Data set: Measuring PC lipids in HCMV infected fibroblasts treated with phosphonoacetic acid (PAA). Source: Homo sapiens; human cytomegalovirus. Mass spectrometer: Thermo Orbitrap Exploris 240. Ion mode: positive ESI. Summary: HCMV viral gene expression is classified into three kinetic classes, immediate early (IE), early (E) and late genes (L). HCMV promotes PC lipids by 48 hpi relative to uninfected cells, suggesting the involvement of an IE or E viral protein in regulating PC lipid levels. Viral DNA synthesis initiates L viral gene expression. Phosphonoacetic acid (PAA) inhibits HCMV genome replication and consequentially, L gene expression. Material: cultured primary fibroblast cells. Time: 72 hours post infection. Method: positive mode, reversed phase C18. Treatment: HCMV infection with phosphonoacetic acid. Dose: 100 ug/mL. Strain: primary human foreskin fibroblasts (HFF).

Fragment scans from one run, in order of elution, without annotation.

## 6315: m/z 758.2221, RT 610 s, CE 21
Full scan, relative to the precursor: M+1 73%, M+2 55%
	147.066 (3)
	149.045 (11)
	162.913 (3)
	171.199 (3)
	180.077 (3)
	184.073 (44)
	202.066 (5)
	221.085 (7)
	225.043 (5)
	232.287 (3)
	281.052 (10)
	292.123 (3)
	299.061 (30)
	322.282 (3)
	341.018 (6)
	355.070 (14)
	359.029 (11)
	415.036 (14)
	429.089 (17)
	429.810 (3)
	503.107 (13)
	504.607 (3)
	532.188 (3)
	560.763 (3)
	758.221 (100)

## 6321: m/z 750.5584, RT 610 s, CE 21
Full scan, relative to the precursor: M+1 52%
	88.112 (100)
	750.558 (59)

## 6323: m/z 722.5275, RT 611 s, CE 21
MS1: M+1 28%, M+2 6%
	76.954 (2)
	97.989 (2)
	97.993 (2)
	98.973 (2)
	139.973 (2)
	158.964 (3)
	166.051 (2)
	184.168 (2)
	495.265 (6)
	495.499 (2)
	551.328 (19)
	553.348 (2)
	565.130 (2)
	607.391 (29)
	663.452 (35)
	664.456 (2)
	701.865 (2)
	722.526 (100)

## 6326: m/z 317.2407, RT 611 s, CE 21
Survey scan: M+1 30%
	101.074 (11)
	102.128 (100)
	226.134 (13)
	237.244 (14)

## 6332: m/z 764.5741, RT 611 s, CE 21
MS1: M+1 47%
	102.128 (100)
	764.574 (36)

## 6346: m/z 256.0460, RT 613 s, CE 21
	88.076 (8)
	194.009 (66)
	256.046 (100)

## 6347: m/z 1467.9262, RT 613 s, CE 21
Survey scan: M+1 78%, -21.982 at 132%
	240.149 (1)
	333.677 (1)
	571.180 (1)
	773.471 (1)
	822.779 (1)
	875.417 (20)
	875.516 (2)
	876.415 (2)
	903.448 (2)
	1185.665 (2)
	1191.715 (2)
	1213.703 (3)
	1467.924 (100)

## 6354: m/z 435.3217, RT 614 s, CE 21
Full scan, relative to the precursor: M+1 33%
	120.854 (22)
	229.030 (22)
	332.714 (23)
	435.325 (100)

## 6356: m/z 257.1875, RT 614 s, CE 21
	104.011 (1)
	151.913 (1)
	174.014 (1)
	195.013 (3)
	196.999 (1)
	203.085 (6)
	240.951 (1)
	257.188 (100)

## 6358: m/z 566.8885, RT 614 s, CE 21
	103.873 (27)
	131.146 (27)
	148.973 (29)
	158.964 (92)
	281.296 (31)
	282.279 (97)
	282.298 (29)
	283.283 (99)
	299.306 (50)
	300.309 (83)
	309.327 (54)
	310.310 (58)
	310.330 (66)
	311.314 (82)
	327.336 (58)
	328.340 (100)
	386.409 (28)
	502.384 (26)
	514.253 (36)

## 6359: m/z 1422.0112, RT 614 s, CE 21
	178.788 (41)
	274.969 (46)
	546.358 (36)
	575.501 (85)
	576.506 (97)
	577.511 (100)
	1185.617 (42)
	1232.471 (44)
	1369.204 (55)
	1404.984 (87)

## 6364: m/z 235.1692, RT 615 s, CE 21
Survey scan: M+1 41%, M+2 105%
	53.972 (1)
	103.870 (1)
	106.136 (1)
	179.107 (1)
	235.169 (100)

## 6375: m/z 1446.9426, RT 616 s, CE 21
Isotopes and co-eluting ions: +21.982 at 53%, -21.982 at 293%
	278.940 (9)
	296.950 (6)
	315.960 (2)
	441.133 (2)
	575.502 (6)
	576.507 (9)
	586.460 (2)
	819.309 (2)
	853.431 (6)
	854.437 (9)
	871.449 (10)
	872.450 (13)
	900.480 (2)
	1236.657 (2)
	1446.946 (100)

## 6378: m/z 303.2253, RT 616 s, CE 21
	88.112 (14)
	102.128 (100)
	174.205 (9)
	269.187 (9)

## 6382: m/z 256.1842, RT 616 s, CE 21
	125.107 (1)
	194.009 (5)
	256.184 (100)

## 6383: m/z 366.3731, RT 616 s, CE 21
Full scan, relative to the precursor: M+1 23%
	284.295 (7)
	366.373 (100)

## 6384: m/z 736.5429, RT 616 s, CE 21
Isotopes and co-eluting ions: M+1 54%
	85.070 (2)
	143.001 (3)
	155.985 (3)
	249.180 (2)
	292.174 (3)
	382.900 (3)
	495.265 (3)
	534.365 (3)
	551.328 (8)
	603.074 (2)
	607.392 (16)
	628.710 (3)
	663.454 (14)
	736.542 (100)

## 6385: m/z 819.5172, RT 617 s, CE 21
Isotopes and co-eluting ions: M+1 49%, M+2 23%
	86.396 (71)
	94.501 (59)
	110.378 (69)
	112.231 (66)
	132.525 (72)
	146.934 (69)
	156.175 (100)
	163.607 (57)

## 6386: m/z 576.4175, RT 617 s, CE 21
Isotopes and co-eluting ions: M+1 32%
	88.112 (100)
	102.127 (63)
	203.085 (80)
	566.707 (14)
	576.416 (52)

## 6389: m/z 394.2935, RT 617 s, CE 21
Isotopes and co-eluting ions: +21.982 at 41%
	67.027 (17)
	119.023 (16)
	149.023 (21)
	150.026 (18)
	203.086 (100)
	264.205 (20)
	358.028 (19)
	394.298 (34)

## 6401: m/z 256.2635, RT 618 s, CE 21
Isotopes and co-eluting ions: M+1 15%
	194.009 (4)
	256.263 (100)

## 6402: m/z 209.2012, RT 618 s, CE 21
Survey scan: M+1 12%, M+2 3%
	149.023 (4)
	167.034 (1)
	209.201 (100)

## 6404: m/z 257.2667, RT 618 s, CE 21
	52.066 (1)
	62.018 (1)
	114.875 (1)
	135.083 (1)
	153.898 (1)
	189.234 (1)
	194.009 (1)
	195.013 (2)
	196.005 (1)
	257.267 (100)

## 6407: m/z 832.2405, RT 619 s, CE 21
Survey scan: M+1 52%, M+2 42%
	113.889 (7)
	149.046 (7)
	184.073 (53)
	203.085 (42)
	206.772 (7)
	210.885 (7)
	221.085 (8)
	258.097 (8)
	281.051 (18)
	299.062 (17)
	355.070 (72)
	415.038 (13)
	485.417 (7)
	832.238 (100)

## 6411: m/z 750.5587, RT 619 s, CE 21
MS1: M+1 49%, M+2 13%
	88.112 (100)
	750.558 (58)

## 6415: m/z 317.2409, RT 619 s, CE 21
	58.060 (13)
	80.902 (11)
	102.128 (100)
	234.191 (13)

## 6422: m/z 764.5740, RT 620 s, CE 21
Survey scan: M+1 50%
	102.128 (100)
	764.574 (36)

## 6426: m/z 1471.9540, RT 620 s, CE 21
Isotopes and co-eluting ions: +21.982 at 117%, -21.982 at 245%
	198.975 (33)
	274.969 (25)
	278.940 (100)
	296.950 (47)
	313.843 (28)
	460.784 (22)
	489.800 (22)
	494.335 (22)
	498.120 (26)
	575.503 (62)
	601.517 (47)
	602.521 (27)
	603.526 (27)
	853.437 (35)
	854.435 (54)
	871.446 (87)
	872.451 (56)
	872.705 (29)
	879.447 (48)
	880.446 (48)
	897.460 (62)
	898.469 (49)
	1471.957 (86)

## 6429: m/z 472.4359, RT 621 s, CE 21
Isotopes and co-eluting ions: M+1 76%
	52.025 (44)
	74.888 (44)
	102.128 (100)
	118.129 (46)
	203.071 (38)
	221.853 (51)
	238.110 (43)
	258.931 (43)
	338.344 (45)
	363.682 (42)

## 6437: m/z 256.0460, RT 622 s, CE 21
	88.076 (7)
	125.107 (8)
	194.009 (62)
	256.046 (100)
